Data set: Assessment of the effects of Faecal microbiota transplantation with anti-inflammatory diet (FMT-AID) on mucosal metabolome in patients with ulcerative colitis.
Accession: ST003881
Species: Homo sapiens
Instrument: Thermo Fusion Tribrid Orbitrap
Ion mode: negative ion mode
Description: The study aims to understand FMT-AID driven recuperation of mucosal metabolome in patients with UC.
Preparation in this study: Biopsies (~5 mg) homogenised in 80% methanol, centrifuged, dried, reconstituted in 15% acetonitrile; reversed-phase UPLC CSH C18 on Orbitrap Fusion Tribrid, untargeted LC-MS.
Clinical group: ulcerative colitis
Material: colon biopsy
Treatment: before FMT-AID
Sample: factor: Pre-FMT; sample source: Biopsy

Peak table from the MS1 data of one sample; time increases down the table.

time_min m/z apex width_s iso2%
10.12 408.162 5.8e4 16 -
10.12 299.160 4.6e4 63 -
10.12 402.360 3.8e4 9 -
10.12 337.239 3.5e4 19 -
10.12 347.200 3.5e4 10 -
10.12 322.167 3.4e4 9 -
10.12 295.192 3.4e4 16 -
10.12 548.410 2.9e4 51 -
10.12 253.181 2.0e4 17 -
10.12 336.227 1.8e4 25 -
10.15 279.197 1.6e5 11 -
10.15 267.197 1.2e5 9 -
10.15 257.213 1.1e5 10 -
10.15 475.269 1.0e5 7 -
10.15 265.083 9.7e4 7 -
10.15 389.238 7.5e4 14 -
10.15 291.234 6.9e4 9 -
10.15 194.067 1.3e4 24 -
10.17 221.155 2.2e5 7 -
10.17 662.367 1.0e5 10 -
10.17 584.350 5.7e4 10 -
10.17 66.042 4.4e4 9 -
10.17 377.211 2.6e4 9 -
10.17 451.308 2.3e4 10 -
10.17 495.280 1.5e4 35 -
10.20 441.250 1.1e5 14 -
10.20 476.316 1.0e5 10 -
10.20 265.157 9.7e4 86 -
10.20 345.132 9.3e4 9 -
10.20 733.552 7.8e4 33 -
10.20 448.308 5.1e4 14 -
10.20 462.300 4.3e4 14 -
10.20 239.068 3.0e4 10 -
10.20 758.545 2.2e4 21 -
10.20 407.188 1.9e4 33 -
10.20 392.209 1.2e4 29 -
10.23 342.248 5.8e4 38 -
10.23 203.111 3.5e4 12 -
10.23 383.242 3.4e4 10 -
10.23 281.213 3.1e4 19 -
10.23 775.534 2.2e4 28 -
10.23 369.229 2.1e4 12 -
10.23 433.129 2.1e4 35 -
10.23 162.953 1.6e4 9 -
10.23 828.569 1.3e4 16 -
10.23 411.095 1.0e4 14 -
10.23 369.128 1.0e4 14 -
10.26 276.197 1.1e5 5 -
10.26 606.252 3.8e4 10 -
10.26 297.144 2.8e4 53 -
10.26 173.926 2.4e4 29 -
10.26 129.936 2.3e4 31 -
10.26 511.293 1.5e4 12 -
10.29 574.314 2.0e5 9 -
10.29 165.041 1.7e5 5 -
10.29 644.395 6.5e4 9 -
10.29 619.290 5.2e4 49 -
10.29 328.904 2.8e4 35 -
10.29 497.349 2.5e4 7 -
10.29 511.257 2.2e4 125 -
10.29 329.270 2.2e4 19 -
10.29 211.170 2.0e4 10 -
10.29 112.988 1.9e4 14 -
10.29 833.516 1.8e4 29 -
10.29 321.146 1.6e4 29 -
10.29 148.939 1.5e4 31 -
10.32 285.207 1.3e5 9 -
10.32 241.181 1.1e5 7 -
10.32 253.083 1.1e5 19 -
10.32 588.332 1.1e5 19 -
10.32 826.563 9.8e4 36 -
10.32 599.322 4.8e4 42 -
10.32 447.276 3.9e4 7 -
10.32 337.200 3.8e4 9 -
10.32 734.555 3.5e4 33 -
10.32 472.247 2.6e4 170 -
10.32 297.207 2.5e4 24 -
10.32 447.145 2.5e4 35 -
10.32 612.331 2.4e4 14 -
10.32 83.174 1.8e4 21 -
10.32 739.536 1.5e4 23 -
10.32 885.552 1.3e4 14 -
10.35 564.332 1.2e5 19 -
10.35 529.282 1.1e5 7 -
10.35 192.929 9.1e4 36 -
10.35 815.555 8.6e4 35 -
10.35 536.373 4.2e4 17 -
10.35 774.531 4.1e4 38 -
10.35 267.233 2.9e4 12 -
10.35 850.563 2.6e4 28 -
10.35 571.290 2.3e4 84 -
10.35 83.064 2.0e4 26 -
10.35 148.919 2.0e4 31 -
10.35 764.560 1.7e4 29 -
10.35 687.544 1.7e4 22 -
10.35 451.267 1.4e4 7 -
10.35 183.012 1.4e4 31 -
10.35 310.932 1.4e4 16 -
10.38 567.312 2.1e5 7 -
10.38 339.216 9.0e4 9 -
10.38 471.337 8.8e4 5 -
10.38 532.342 5.8e4 9 -
10.38 719.275 4.8e4 9 -
10.38 556.342 4.3e4 7 -
10.38 305.189 4.1e4 10 -
10.38 805.222 3.8e4 9 -
10.38 420.313 2.1e4 23 -
10.38 102.933 2.0e4 29 -
10.38 266.161 1.1e4 16 -
10.41 498.356 1.6e5 7 -
10.41 600.522 5.4e4 47 -
10.41 737.539 5.1e4 37 -
10.41 564.346 5.1e4 24 -
10.41 83.063 4.6e4 31 -
10.41 621.313 2.6e4 12 -
10.41 582.379 2.1e4 7 -
10.41 381.266 1.8e4 7 -
10.41 274.112 1.4e4 21 -
10.41 328.184 1.3e4 24 -
10.43 293.213 1.2e5 10 -
10.43 415.145 3.0e4 12 -
10.43 311.179 3.0e4 55 -
10.43 405.206 2.7e4 7 -
10.43 207.103 2.0e4 40 -
10.43 595.291 1.9e4 36 -
10.43 359.148 1.7e4 12 -
10.43 122.025 1.5e4 28 -
10.43 372.110 1.5e4 14 -
10.43 409.237 1.4e4 35 -
10.43 277.123 1.2e4 14 -
10.46 429.175 1.8e5 9 -
10.46 317.213 1.5e5 9 -
10.46 465.225 8.5e4 9 -
10.46 477.180 5.5e4 10 -
10.46 387.216 4.1e4 10 -
10.46 365.226 3.7e4 9 -
10.46 866.763 3.4e4 9 -
10.46 458.178 3.1e4 10 -
10.46 311.158 2.7e4 16 -
10.46 479.176 2.4e4 9 -
10.46 375.254 2.3e4 7 -
10.46 474.173 1.9e4 7 -
10.46 391.226 1.4e4 29 -
10.46 339.164 1.3e4 29 -
10.49 512.300 2.5e5 10 -
10.49 311.223 1.6e5 10 -
10.49 474.264 1.1e5 10 -
10.49 345.244 5.2e4 16 -
10.49 343.228 4.4e4 10 -
10.49 305.126 3.6e4 35 -
10.49 265.181 2.4e4 10 -
10.49 447.136 2.3e4 22 -
10.49 395.245 1.7e4 12 -
10.52 494.326 1.1e5 10 -
10.52 243.197 8.9e4 9 -
10.52 424.248 6.1e4 10 -
10.52 270.208 4.3e4 12 -
10.52 453.323 3.8e4 12 -
10.52 514.331 3.4e4 10 -
10.52 481.355 2.9e4 21 -
10.52 576.205 1.9e4 16 -
10.52 600.325 1.4e4 22 -
10.52 555.274 1.4e4 29 -
10.52 500.300 1.3e4 12 -
10.52 310.157 1.2e4 21 -
10.55 640.427 1.8e5 40 11
10.55 355.322 1.7e5 10 -
10.55 283.228 6.9e4 10 -
10.55 315.197 4.6e4 7 -
10.55 518.251 4.2e4 10 -
10.55 368.263 2.7e4 35 -
10.55 650.499 2.3e4 50 -
10.55 597.307 2.1e4 43 -
10.55 686.469 2.0e4 43 -
10.55 762.510 2.0e4 31 -
10.55 636.254 1.2e4 17 -
10.58 749.577 1.4e5 38 14
10.58 540.332 1.1e5 14 -
10.58 383.317 1.0e5 14 -
10.58 285.244 9.9e4 12 -
10.58 800.547 9.7e4 26 -
10.58 496.269 8.7e4 43 -
10.58 552.369 6.8e4 9 -
10.58 562.316 5.3e4 9 -
10.58 824.547 5.2e4 24 -
10.58 353.307 4.5e4 9 -
10.58 365.232 4.3e4 9 -
10.58 626.538 3.0e4 28 -
10.58 828.548 2.5e4 14 -
10.58 510.284 2.1e4 35 -
10.58 545.270 1.6e4 19 -
10.58 520.269 1.5e4 31 -
10.58 437.269 1.4e4 22 -
10.58 511.305 1.4e4 29 -
10.61 372.313 1.2e5 7 -
10.61 459.274 1.1e5 7 -
10.61 745.552 9.8e4 10 -
10.61 452.279 7.6e4 10 -
10.61 267.172 1.7e4 10 -
10.64 305.177 1.8e5 16 -
10.64 566.348 5.8e4 21 -
10.64 638.478 1.9e4 17 -
10.67 447.093 2.2e5 5 -
10.67 564.241 1.8e5 9 -
10.67 600.291 6.0e4 11 -
10.67 475.307 5.2e4 7 -
10.67 522.274 3.8e4 9 -
10.67 582.380 3.6e4 7 -
10.69 544.451 2.2e5 36 29
10.69 418.310 1.6e5 12 30
10.69 441.224 9.3e4 12 -
10.69 445.329 5.9e4 12 -
10.69 428.339 4.8e4 11 -
10.69 464.300 4.5e4 7 -
10.69 453.180 3.6e4 14 -
10.69 590.494 2.6e4 43 -
10.69 620.394 2.5e4 9 -
10.69 335.297 1.4e4 10 -
10.72 321.244 1.3e5 10 -
10.72 351.255 9.3e4 10 -
10.72 242.122 8.7e4 30 -
10.72 333.184 8.6e4 9 -
10.72 239.060 8.3e4 9 -
10.72 496.342 8.3e4 10 -
10.72 209.095 8.1e4 135 -
10.72 365.343 7.2e4 23 -
10.72 341.226 6.4e4 9 -
10.72 644.413 5.9e4 9 -
10.72 286.112 4.1e4 28 -
10.72 424.149 4.0e4 7 -
10.72 592.267 3.6e4 12 -
10.72 310.110 3.6e4 28 -
10.72 492.183 2.9e4 7 -
10.72 503.266 2.8e4 50 -
10.72 321.221 2.1e4 45 -
10.72 285.127 2.0e4 50 -
10.72 371.154 1.8e4 12 -
10.72 173.082 1.7e4 9 -
10.75 301.239 1.7e5 10 -
10.75 323.221 1.4e5 10 -
10.75 374.133 1.4e5 7 -
10.75 594.397 1.2e5 7 -
10.75 494.326 1.2e5 9 -
10.75 544.267 1.1e5 14 -
10.75 442.167 8.8e4 10 -
10.75 391.208 7.4e4 10 -
10.75 317.213 6.2e4 9 -
10.75 437.305 6.0e4 9 -
10.75 600.204 5.5e4 9 -
10.75 842.763 5.1e4 10 -
10.75 329.238 5.1e4 9 -
10.75 353.164 4.9e4 14 -
10.75 376.130 4.5e4 7 -
10.75 287.223 4.4e4 9 -
10.75 363.254 4.1e4 10 -
10.75 636.254 3.6e4 9 -
10.75 337.239 3.1e4 10 -
10.75 613.400 2.6e4 7 -
10.75 384.162 2.4e4 10 -
10.75 339.174 1.9e4 12 -
10.75 370.182 1.6e4 9 -
10.75 221.131 1.6e4 54 -
10.78 526.316 2.0e5 7 -
10.78 580.340 1.8e5 7 -
10.78 365.226 1.4e5 7 -
10.78 403.164 9.7e4 12 38
10.78 285.259 9.7e4 7 -
10.78 400.157 8.3e4 10 -
10.78 313.239 6.5e4 10 -
10.78 436.344 5.8e4 7 -
10.78 243.197 4.4e4 9 -
10.78 385.191 3.8e4 14 -
10.78 255.125 3.1e4 66 -
10.78 437.328 2.6e4 14 -
10.78 369.214 2.1e4 7 -
10.78 481.301 1.8e4 36 -
10.78 461.329 1.7e4 24 -
10.78 277.123 1.6e4 9 -
10.78 471.152 1.4e4 7 -
10.81 429.175 1.4e5 12 -
10.81 443.227 8.8e4 26 -
10.81 532.342 7.5e4 9 -
10.81 554.384 6.5e4 7 -
10.81 465.224 5.6e4 7 -
10.81 351.187 2.9e4 9 -
10.84 747.401 1.2e5 7 27
10.84 333.221 1.1e5 10 34
10.84 774.420 7.6e4 7 -
10.84 632.319 5.1e4 10 -
10.84 792.747 4.2e4 16 -
10.84 357.163 1.7e4 10 -
10.87 393.279 2.3e4 7 -
10.87 339.254 2.1e4 10 -
10.87 435.235 2.0e4 7 -
10.90 367.247 1.5e5 10 -
10.90 666.463 8.6e4 21 -
10.90 74.273 6.8e4 17 -
10.90 594.283 4.4e4 7 -
10.90 664.448 3.2e4 15 -
10.90 74.274 2.8e4 17 -
10.90 74.384 2.7e4 9 -
10.90 640.516 2.4e4 14 -
10.90 612.522 2.3e4 10 -
10.90 335.236 1.9e4 7 -
10.93 399.185 6.9e4 10 -
10.93 621.523 6.8e4 14 -
10.93 66.611 6.4e4 15 -
10.93 536.506 3.4e4 21 -
10.93 626.537 2.8e4 10 -
10.93 465.269 2.7e4 10 -
10.93 624.522 2.6e4 12 -
10.93 714.553 2.3e4 40 -
10.93 66.723 2.0e4 7 -
10.93 415.145 1.9e4 10 -
10.93 293.249 1.9e4 7 -
10.93 148.919 1.7e4 10 -
10.93 313.996 1.4e4 15 -
10.96 464.279 1.8e5 8 -
10.96 365.270 1.3e5 8 -
10.96 750.531 6.7e4 33 26
10.96 688.401 3.6e4 12 -
10.96 66.612 3.3e4 19 -
10.96 820.778 3.1e4 8 -
10.96 260.917 2.9e4 17 -
10.96 619.507 2.8e4 17 -
10.96 66.387 2.1e4 9 -
10.96 652.448 1.8e4 9 -
10.96 148.939 1.7e4 12 -
10.96 534.490 1.5e4 12 -
10.98 719.536 1.3e5 19 -
10.98 734.536 1.3e5 10 31
10.98 653.395 1.0e5 7 -
10.98 351.252 8.7e4 9 -
10.98 390.227 6.3e4 7 -
10.98 680.414 4.2e4 7 -
10.98 381.195 3.9e4 12 -
10.98 564.405 3.5e4 19 -
10.98 328.904 2.8e4 14 -
10.98 655.391 2.3e4 7 -
10.98 431.195 2.0e4 7 -
10.98 384.936 1.6e4 10 -
10.98 310.932 1.6e4 10 -
10.98 122.025 1.4e4 8 -
10.98 198.041 1.3e4 12 -
11.01 434.268 4.3e4 9 -
11.01 602.456 2.6e4 8 -
11.01 157.012 2.6e4 10 -
11.01 479.314 2.5e4 7 -
11.01 102.933 2.1e4 14 -
11.01 447.145 1.9e4 14 -
11.01 321.146 1.9e4 15 -
11.01 574.426 1.7e4 14 -
11.01 304.104 1.7e4 22 -
11.01 609.559 1.7e4 7 -
11.04 534.321 8.9e4 10 -
11.04 398.328 5.2e4 9 -
11.04 520.342 2.3e4 7 -
11.07 608.319 1.8e5 7 -
11.07 530.303 9.0e4 7 -
11.07 325.239 6.9e4 12 -
11.07 495.332 4.1e4 7 -
11.07 552.500 3.7e4 28 -
11.07 389.271 3.0e4 14 -
11.07 319.192 3.0e4 21 -
11.07 388.300 2.6e4 7 -
11.07 567.241 2.5e4 7 -
11.10 311.179 4.2e4 47 -
11.10 508.341 3.8e4 7 -
11.10 463.344 3.7e4 21 -
11.10 465.360 3.3e4 35 -
11.10 313.275 3.1e4 7 -
11.10 652.427 2.1e4 16 -
11.10 481.314 2.0e4 10 -
11.10 123.009 1.4e4 15 -
11.13 520.267 2.2e5 12 -
11.13 379.180 2.0e5 13 12
11.13 417.224 1.7e5 9 -
11.13 293.180 1.2e5 44 -
11.13 312.993 9.5e4 73 -
11.13 271.228 8.9e4 9 -
11.13 313.239 8.8e4 11 -
11.13 563.505 6.9e4 9 -
11.13 115.918 6.3e4 18 -
11.13 557.455 5.9e4 19 -
11.13 818.763 4.8e4 14 -
11.13 257.213 4.5e4 13 -
11.13 395.230 4.4e4 9 -
11.13 427.180 4.1e4 9 -
11.13 311.161 3.4e4 16 -
11.13 423.253 3.3e4 7 -
11.13 646.428 3.0e4 7 -
11.13 311.223 2.9e4 9 -
11.13 804.747 2.5e4 9 -
11.13 626.550 1.9e4 26 -
11.13 307.159 1.8e4 21 -
11.13 597.305 1.5e4 16 -
11.16 615.497 1.7e5 28 -
11.16 366.227 1.4e5 9 -
11.16 684.453 1.4e5 30 -
11.16 519.253 1.3e5 9 29
